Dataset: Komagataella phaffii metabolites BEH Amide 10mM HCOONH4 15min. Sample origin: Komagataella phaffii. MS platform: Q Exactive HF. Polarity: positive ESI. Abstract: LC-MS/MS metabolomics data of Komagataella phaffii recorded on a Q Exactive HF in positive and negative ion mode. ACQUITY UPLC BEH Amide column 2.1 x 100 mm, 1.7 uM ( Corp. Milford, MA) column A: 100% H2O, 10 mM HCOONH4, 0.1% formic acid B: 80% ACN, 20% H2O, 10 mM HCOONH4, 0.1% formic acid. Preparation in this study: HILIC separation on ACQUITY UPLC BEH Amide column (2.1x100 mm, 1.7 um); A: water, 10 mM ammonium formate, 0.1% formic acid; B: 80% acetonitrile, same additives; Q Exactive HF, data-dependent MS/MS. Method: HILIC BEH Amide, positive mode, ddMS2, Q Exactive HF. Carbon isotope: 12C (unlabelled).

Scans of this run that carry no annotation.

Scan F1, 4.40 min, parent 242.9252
Ion m/z;intensity
232.153;25
123.116;28
106.951;100
102.091;68

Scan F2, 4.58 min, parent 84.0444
Ion m/z;intensity
84.044;100
56.050;16

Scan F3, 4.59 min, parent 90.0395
Ion m/z;intensity
72.081;100
52.951;12

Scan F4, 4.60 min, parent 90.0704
Ion m/z;intensity
72.081;100
64.091;11

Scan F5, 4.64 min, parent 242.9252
Ion m/z;intensity
202.108;37
123.117;57
106.951;82
104.003;33
102.091;100

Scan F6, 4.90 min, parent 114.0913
Ion m/z;intensity
114.091;100
86.071;46
69.926;20

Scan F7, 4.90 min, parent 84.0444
Ion m/z;intensity
84.044;100
56.050;11

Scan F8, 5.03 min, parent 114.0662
Ion m/z;intensity
114.066;100
86.071;12
81.052;6

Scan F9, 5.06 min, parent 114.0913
Ion m/z;intensity
114.091;100
86.071;45
85.065;19

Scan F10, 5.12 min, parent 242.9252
Ion m/z;intensity
133.004;16
121.151;18
106.951;100
102.091;51
85.936;17

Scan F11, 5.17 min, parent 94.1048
Ion m/z;intensity
94.105;97
76.094;100
50.907;13

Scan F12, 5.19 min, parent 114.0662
Ion m/z;intensity
114.066;100
111.982;6
86.071;12

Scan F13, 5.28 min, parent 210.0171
Ion m/z;intensity
210.017;10
168.077;5
146.019;100
117.988;13

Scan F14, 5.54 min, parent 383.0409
Ion m/z;intensity
383.041;9
366.015;14
303.212;4
253.998;8
214.006;100
192.024;35
174.998;9

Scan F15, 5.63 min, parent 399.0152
Ion m/z;intensity
399.012;9
381.989;13
303.232;6
303.214;12
229.980;100
214.006;9
212.994;5
207.998;65
190.972;19
160.853;5
132.880;5
116.956;5
85.017;5
63.093;5

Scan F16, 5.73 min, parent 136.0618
Ion m/z;intensity
136.062;100
121.902;7
109.076;6
101.039;7
101.029;7
77.112;6
59.047;5

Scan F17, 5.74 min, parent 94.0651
Ion m/z;intensity
94.065;100
76.094;17
75.009;2
67.054;2
62.939;3

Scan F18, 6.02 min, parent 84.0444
Ion m/z;intensity
84.044;100
76.122;5
59.119;5
56.050;9
50.122;5

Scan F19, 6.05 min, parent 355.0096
Ion m/z;intensity
355.010;9
337.984;10
303.227;8
303.206;4
293.994;4
239.983;40
211.918;4
199.991;100
178.009;13

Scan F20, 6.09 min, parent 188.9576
Ion m/z;intensity
188.958;7
165.942;17
147.931;88
106.905;100

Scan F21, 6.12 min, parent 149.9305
Ion m/z;intensity
149.930;8
132.102;11
108.904;100

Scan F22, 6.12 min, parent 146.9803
Ion m/z;intensity
146.980;13
130.050;17
123.964;100
84.044;20
64.927;11

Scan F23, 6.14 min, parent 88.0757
Ion m/z;intensity
88.076;100
70.065;67
70.029;29

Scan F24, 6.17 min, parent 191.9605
Ion m/z;intensity
168.945;4
167.942;8
150.934;35
150.928;6
149.931;48
135.948;5
108.904;100
81.060;4
72.044;10

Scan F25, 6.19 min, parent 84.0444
Ion m/z;intensity
84.044;100
56.050;14

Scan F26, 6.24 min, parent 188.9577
Ion m/z;intensity
188.958;7
165.942;17
147.931;85
106.905;100

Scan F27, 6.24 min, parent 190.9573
Ion m/z;intensity
190.957;6
167.941;17
149.931;81
108.904;100

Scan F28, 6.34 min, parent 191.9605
Ion m/z;intensity
168.945;9
167.941;6
150.934;35
150.928;6
149.931;57
146.027;5
108.904;100
100.021;5
89.097;5
63.920;5
58.015;4
53.909;4

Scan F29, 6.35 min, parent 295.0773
Ion m/z;intensity
197.101;81
196.878;4
180.074;22
179.090;100
175.119;47
138.053;20
137.069;11

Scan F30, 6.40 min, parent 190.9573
Ion m/z;intensity
190.957;7
167.941;16
149.931;79
108.904;100

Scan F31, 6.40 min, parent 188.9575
Ion m/z;intensity
188.958;6
165.942;18
147.931;88
106.905;100

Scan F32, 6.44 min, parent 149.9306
Ion m/z;intensity
149.931;7
132.102;18
108.904;100
88.076;4
70.065;5

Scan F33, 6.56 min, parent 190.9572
Ion m/z;intensity
190.957;7
167.941;15
149.931;80
108.904;100

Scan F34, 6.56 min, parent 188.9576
Ion m/z;intensity
188.958;6
165.942;17
147.931;89
106.905;100

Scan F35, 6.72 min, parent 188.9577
Ion m/z;intensity
188.958;5
165.942;18
147.931;80
106.905;100

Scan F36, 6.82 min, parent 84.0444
Ion m/z;intensity
84.044;100
56.050;17

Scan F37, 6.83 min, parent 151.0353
Ion m/z;intensity
151.036;7
146.030;16
136.115;6
128.019;51
118.035;8
105.003;8
100.024;13
89.060;100

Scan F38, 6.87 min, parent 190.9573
Ion m/z;intensity
190.957;6
167.941;19
149.931;78
108.904;100

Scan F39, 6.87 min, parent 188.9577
Ion m/z;intensity
188.958;7
165.942;19
147.931;88
106.905;100

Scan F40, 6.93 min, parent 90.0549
Ion m/z;intensity
84.098;4
72.081;100
70.065;10
